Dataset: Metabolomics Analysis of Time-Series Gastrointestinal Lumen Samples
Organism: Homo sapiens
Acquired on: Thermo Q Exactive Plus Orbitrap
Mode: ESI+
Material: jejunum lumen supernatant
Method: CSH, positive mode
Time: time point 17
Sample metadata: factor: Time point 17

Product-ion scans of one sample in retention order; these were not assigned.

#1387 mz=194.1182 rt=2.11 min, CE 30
strong (>30%): 194.1208 135.0445
medium (5-30%): 98.0601

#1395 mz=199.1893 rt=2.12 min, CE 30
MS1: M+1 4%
strong (>30%): 199.1894
weak (<5%): 74.0967 83.0857

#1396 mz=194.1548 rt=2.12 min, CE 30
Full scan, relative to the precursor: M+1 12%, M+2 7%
strong (>30%): 194.1546
medium (5-30%): 135.0444
weak (<5%): 98.0603

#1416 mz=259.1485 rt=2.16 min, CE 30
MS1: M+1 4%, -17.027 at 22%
strong (>30%): 201.0859 243.2327 205.8848 73.0401

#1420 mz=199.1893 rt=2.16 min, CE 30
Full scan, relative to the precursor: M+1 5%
strong (>30%): 199.1895
weak (<5%): 74.0966

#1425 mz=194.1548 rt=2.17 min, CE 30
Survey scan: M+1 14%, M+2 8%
strong (>30%): 194.1547
medium (5-30%): 135.0446
weak (<5%): 98.0603

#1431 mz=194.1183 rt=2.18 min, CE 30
strong (>30%): 194.1202 135.0445
medium (5-30%): 98.0601

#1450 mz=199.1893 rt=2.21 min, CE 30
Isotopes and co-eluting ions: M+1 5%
strong (>30%): 199.1894
weak (<5%): 74.0965 100.0759

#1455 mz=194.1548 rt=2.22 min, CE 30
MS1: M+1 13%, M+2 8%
strong (>30%): 194.1546
medium (5-30%): 135.0446
weak (<5%): 98.0603

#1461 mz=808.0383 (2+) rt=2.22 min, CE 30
strong (>30%): 104.1073 487.2814 546.3558
medium (5-30%): 86.0967 146.9826 547.3578 1069.7128 304.1820 488.2831 341.3044
weak (<5%): 666.9624 250.0703 105.7806 1267.3690

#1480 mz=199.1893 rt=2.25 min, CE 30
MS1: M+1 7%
strong (>30%): 199.1894
weak (<5%): 197.0163 74.0967

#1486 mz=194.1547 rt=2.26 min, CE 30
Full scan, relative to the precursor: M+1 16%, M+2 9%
strong (>30%): 194.1547
medium (5-30%): 135.0445
weak (<5%): 98.0603

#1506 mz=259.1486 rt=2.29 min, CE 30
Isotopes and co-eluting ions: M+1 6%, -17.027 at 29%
strong (>30%): 198.1501 230.6000 107.7119
medium (5-30%): 198.1325

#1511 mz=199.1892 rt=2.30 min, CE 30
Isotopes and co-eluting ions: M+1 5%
strong (>30%): 199.1894
weak (<5%): 74.0966

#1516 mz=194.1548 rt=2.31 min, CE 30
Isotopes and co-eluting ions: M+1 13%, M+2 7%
strong (>30%): 194.1546
medium (5-30%): 135.0444
weak (<5%): 98.0602

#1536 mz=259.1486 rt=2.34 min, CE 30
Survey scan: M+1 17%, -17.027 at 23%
strong (>30%): 201.8256 106.0647 88.0982

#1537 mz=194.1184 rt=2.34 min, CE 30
strong (>30%): 194.1204 135.0445
medium (5-30%): 98.0603

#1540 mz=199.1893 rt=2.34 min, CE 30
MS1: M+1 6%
strong (>30%): 199.1894
weak (<5%): 197.0158 74.0966

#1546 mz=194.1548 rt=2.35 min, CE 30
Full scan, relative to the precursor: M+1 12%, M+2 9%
strong (>30%): 194.1545
medium (5-30%): 135.0446
weak (<5%): 98.0603

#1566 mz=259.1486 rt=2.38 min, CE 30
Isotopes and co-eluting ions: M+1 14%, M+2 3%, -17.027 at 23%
strong (>30%): 194.0151 202.3621

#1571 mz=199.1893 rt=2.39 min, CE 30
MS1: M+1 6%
strong (>30%): 199.1894
weak (<5%): 74.0968

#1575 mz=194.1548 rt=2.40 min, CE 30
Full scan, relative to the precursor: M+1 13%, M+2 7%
strong (>30%): 194.1546
medium (5-30%): 135.0446
weak (<5%): 98.0603

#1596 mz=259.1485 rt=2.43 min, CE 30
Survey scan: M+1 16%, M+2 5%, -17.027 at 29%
strong (>30%): 122.3226 85.4614 250.9600 126.6505

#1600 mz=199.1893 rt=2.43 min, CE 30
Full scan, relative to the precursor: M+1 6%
strong (>30%): 199.1894
weak (<5%): 74.0966 84.0894 98.1052

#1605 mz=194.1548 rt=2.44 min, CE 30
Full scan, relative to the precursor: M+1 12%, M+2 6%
strong (>30%): 194.1547
medium (5-30%): 135.0445
weak (<5%): 98.0602

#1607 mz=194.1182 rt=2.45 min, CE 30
strong (>30%): 194.1207 135.0445
medium (5-30%): 98.0603

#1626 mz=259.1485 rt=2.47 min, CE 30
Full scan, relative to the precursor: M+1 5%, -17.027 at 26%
strong (>30%): 202.3503 225.6088 98.6755 107.2272 76.5203 112.1702

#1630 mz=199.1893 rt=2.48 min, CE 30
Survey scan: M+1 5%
strong (>30%): 199.1895
weak (<5%): 74.0967 196.7721 83.0856

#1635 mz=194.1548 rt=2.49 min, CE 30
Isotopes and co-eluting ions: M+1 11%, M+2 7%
strong (>30%): 194.1546
medium (5-30%): 135.0445
weak (<5%): 98.0603

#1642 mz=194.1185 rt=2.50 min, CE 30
strong (>30%): 194.1202 135.0446
medium (5-30%): 98.0602

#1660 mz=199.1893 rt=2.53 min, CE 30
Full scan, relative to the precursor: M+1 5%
strong (>30%): 199.1895
weak (<5%): 74.0967

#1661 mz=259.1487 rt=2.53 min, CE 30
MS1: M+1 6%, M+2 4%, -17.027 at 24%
strong (>30%): 196.7887 196.7680
medium (5-30%): 89.1063 212.0335

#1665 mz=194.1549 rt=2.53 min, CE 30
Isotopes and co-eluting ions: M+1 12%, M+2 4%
strong (>30%): 194.1547
weak (<5%): 135.0445 98.0602

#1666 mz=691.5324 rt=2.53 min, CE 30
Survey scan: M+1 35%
strong (>30%): 691.5319
weak (<5%): 172.8760 379.2653 453.3029 172.8895

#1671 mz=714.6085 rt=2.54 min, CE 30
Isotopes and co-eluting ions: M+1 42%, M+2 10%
strong (>30%): 413.3102 202.3447 244.5956 196.4930 82.2917 86.7004 74.8082

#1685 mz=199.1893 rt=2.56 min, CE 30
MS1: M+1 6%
strong (>30%): 199.1895
weak (<5%): 74.0967

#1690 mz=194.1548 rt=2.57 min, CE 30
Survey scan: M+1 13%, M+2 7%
strong (>30%): 194.1547
medium (5-30%): 135.0445
weak (<5%): 98.0603

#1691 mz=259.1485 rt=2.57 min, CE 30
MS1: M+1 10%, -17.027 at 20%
strong (>30%): 197.9946 108.1089 209.8973

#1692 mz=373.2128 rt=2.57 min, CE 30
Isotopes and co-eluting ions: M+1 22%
strong (>30%): 373.2129

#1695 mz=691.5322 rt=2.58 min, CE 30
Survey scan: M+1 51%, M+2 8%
strong (>30%): 691.5316
weak (<5%): 298.3403 117.8529 70.9163

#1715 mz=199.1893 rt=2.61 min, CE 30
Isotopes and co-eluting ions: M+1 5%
strong (>30%): 199.1895
weak (<5%): 74.0965 100.0762

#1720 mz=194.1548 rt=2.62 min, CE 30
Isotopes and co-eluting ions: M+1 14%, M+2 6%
strong (>30%): 194.1547
medium (5-30%): 135.0446
weak (<5%): 98.0602

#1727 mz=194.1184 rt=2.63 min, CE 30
strong (>30%): 194.1210 135.0446
medium (5-30%): 98.0603

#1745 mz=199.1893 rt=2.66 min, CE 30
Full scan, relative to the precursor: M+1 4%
strong (>30%): 199.1895
weak (<5%): 74.0967

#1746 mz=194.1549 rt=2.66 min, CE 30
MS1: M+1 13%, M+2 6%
strong (>30%): 194.1548
weak (<5%): 135.0446 98.0603

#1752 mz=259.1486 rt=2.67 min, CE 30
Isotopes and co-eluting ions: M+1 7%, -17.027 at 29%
strong (>30%): 190.8079 82.9012 162.9082

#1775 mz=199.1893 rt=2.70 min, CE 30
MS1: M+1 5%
strong (>30%): 199.1895
weak (<5%): 74.0965

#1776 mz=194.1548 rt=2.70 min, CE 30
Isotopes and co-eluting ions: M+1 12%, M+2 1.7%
strong (>30%): 194.1546
medium (5-30%): 135.0446
weak (<5%): 98.0604

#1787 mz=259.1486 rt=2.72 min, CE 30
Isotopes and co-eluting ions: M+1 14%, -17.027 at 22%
strong (>30%): 202.5697 228.3708 108.8086 83.4315

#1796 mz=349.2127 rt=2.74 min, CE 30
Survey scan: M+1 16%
strong (>30%): 349.2127
medium (5-30%): 179.1437
weak (<5%): 198.4196

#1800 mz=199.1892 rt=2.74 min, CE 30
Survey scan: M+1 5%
strong (>30%): 199.1894
weak (<5%): 74.0966 83.0857

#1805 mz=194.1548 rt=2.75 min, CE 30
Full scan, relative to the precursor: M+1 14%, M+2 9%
strong (>30%): 194.1546
weak (<5%): 135.0444 98.0601

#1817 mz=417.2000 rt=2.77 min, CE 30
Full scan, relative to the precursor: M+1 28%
strong (>30%): 349.2128
weak (<5%): 349.2621 266.3534 411.8032

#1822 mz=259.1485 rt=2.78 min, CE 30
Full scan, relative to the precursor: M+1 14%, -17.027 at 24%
strong (>30%): 202.5724 147.4523 240.0786 133.7576

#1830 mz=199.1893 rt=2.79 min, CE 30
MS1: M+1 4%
strong (>30%): 199.1894
weak (<5%): 74.0967 83.0858

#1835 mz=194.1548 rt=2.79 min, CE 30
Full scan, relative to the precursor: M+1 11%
strong (>30%): 194.1546
medium (5-30%): 135.0445
weak (<5%): 98.0602

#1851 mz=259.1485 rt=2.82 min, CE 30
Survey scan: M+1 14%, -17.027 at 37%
strong (>30%): 197.9184 180.0077

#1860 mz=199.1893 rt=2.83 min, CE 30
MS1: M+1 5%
strong (>30%): 199.1894
weak (<5%): 74.0965

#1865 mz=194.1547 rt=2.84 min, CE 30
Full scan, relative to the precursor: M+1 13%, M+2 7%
strong (>30%): 194.1547
medium (5-30%): 135.0446
weak (<5%): 98.0603 104.0706

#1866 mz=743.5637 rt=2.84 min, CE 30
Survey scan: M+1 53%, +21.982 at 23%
strong (>30%): 743.5637
weak (<5%): 479.3196 405.2818 185.8818 185.9015

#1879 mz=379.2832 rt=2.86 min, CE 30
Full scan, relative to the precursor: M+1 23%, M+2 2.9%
strong (>30%): 379.2832

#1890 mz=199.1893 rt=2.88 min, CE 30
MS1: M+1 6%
strong (>30%): 199.1894
weak (<5%): 74.0966

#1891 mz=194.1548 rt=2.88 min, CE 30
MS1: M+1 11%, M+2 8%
strong (>30%): 194.1547
medium (5-30%): 135.0446
weak (<5%): 98.0602

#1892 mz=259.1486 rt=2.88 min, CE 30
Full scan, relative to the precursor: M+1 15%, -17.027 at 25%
strong (>30%): 85.5570 142.2006 159.7893 177.0395

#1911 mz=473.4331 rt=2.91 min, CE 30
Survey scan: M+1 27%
strong (>30%): 88.1124
medium (5-30%): 196.9964
weak (<5%): 71.0858

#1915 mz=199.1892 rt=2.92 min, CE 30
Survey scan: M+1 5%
strong (>30%): 199.1894
weak (<5%): 74.0966 84.0891 100.0760 98.1049 83.0858

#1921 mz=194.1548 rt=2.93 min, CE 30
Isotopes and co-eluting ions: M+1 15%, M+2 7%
strong (>30%): 194.1546
weak (<5%): 135.0446 98.0606

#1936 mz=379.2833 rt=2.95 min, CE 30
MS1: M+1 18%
strong (>30%): 379.2836
weak (<5%): 230.1885

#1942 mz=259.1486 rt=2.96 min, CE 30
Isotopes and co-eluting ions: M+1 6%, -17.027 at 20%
strong (>30%): 156.4035 94.1310 156.7050 119.2364 72.0652

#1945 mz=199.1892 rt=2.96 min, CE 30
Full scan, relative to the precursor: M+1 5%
strong (>30%): 199.1895
weak (<5%): 74.0966 84.0891 100.0759

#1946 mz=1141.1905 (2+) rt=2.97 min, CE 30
strong (>30%): 86.0967 72.0810
medium (5-30%): 840.5057 840.0065 431.1768 599.3432 771.3911 897.0468 598.3517 754.9534 492.2753 1084.5867 655.8854 705.9165

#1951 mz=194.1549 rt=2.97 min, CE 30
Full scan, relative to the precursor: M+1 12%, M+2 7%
strong (>30%): 194.1547
weak (<5%): 135.0446 98.0600

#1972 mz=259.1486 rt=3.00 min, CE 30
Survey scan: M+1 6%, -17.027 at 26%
strong (>30%): 133.8618 80.9482

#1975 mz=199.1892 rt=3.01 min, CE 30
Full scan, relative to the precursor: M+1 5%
strong (>30%): 199.1894
weak (<5%): 74.0967

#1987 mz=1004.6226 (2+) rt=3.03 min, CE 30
strong (>30%): 86.0967 72.0809
medium (5-30%): 284.1394 724.9415 854.4681 215.1402 415.1806 484.2783 755.3931 284.1988 256.1441 70.0654 585.2889 832.5028

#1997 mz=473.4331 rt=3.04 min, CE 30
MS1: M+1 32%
strong (>30%): 88.1124
weak (<5%): 71.0857

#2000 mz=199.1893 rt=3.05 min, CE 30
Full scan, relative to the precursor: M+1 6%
strong (>30%): 199.1894
weak (<5%): 83.0857 74.0966

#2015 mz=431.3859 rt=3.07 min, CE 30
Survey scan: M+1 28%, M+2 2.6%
strong (>30%): 109.1018 228.1944 95.0863 81.0703 253.7249

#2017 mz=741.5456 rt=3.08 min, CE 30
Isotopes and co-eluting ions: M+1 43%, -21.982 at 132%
strong (>30%): 741.5460
medium (5-30%): 315.2284 415.2620
weak (<5%): 449.3062 489.2984

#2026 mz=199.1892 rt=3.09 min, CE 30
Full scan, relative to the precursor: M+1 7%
strong (>30%): 199.1894
weak (<5%): 74.0966 83.0857 100.0756

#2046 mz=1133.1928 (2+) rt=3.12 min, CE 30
strong (>30%): 86.0967 284.1404 72.0811 415.1814
medium (5-30%): 256.1456 590.3513 187.1451 70.0654 215.1402 514.2533 540.8186 755.3985 585.2869 367.2352

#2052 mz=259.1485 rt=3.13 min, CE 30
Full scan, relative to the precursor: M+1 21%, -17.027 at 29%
strong (>30%): 103.3671 78.1420 99.5231 163.8042 214.6978

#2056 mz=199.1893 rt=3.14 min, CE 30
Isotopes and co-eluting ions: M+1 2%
strong (>30%): 199.1894
weak (<5%): 74.0965 83.0857

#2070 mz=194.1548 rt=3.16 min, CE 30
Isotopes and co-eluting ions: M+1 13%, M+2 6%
strong (>30%): 194.1546
weak (<5%): 135.0445 98.0601

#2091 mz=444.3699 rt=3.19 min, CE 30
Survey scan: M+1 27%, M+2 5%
strong (>30%): 196.9904
medium (5-30%): 304.1616 163.4679

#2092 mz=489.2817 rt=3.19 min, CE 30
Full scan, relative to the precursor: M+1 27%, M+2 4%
strong (>30%): 421.2937
medium (5-30%): 90.9770

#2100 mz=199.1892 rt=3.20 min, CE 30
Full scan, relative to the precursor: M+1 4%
strong (>30%): 199.1895
weak (<5%): 74.0967 100.0759

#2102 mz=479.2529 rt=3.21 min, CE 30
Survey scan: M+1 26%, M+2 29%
strong (>30%): 80.9481
medium (5-30%): 421.2932 88.1123

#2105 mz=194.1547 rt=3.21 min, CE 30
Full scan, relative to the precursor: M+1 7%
strong (>30%): 194.1547
weak (<5%): 135.0446 98.0603 104.0707

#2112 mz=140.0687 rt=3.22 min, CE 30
strong (>30%): 140.0687 74.0967
weak (<5%): 114.0893 94.0820 88.0616

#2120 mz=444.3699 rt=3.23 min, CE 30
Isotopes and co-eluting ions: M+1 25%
strong (>30%): 273.0090 255.9081 425.8728 93.0055
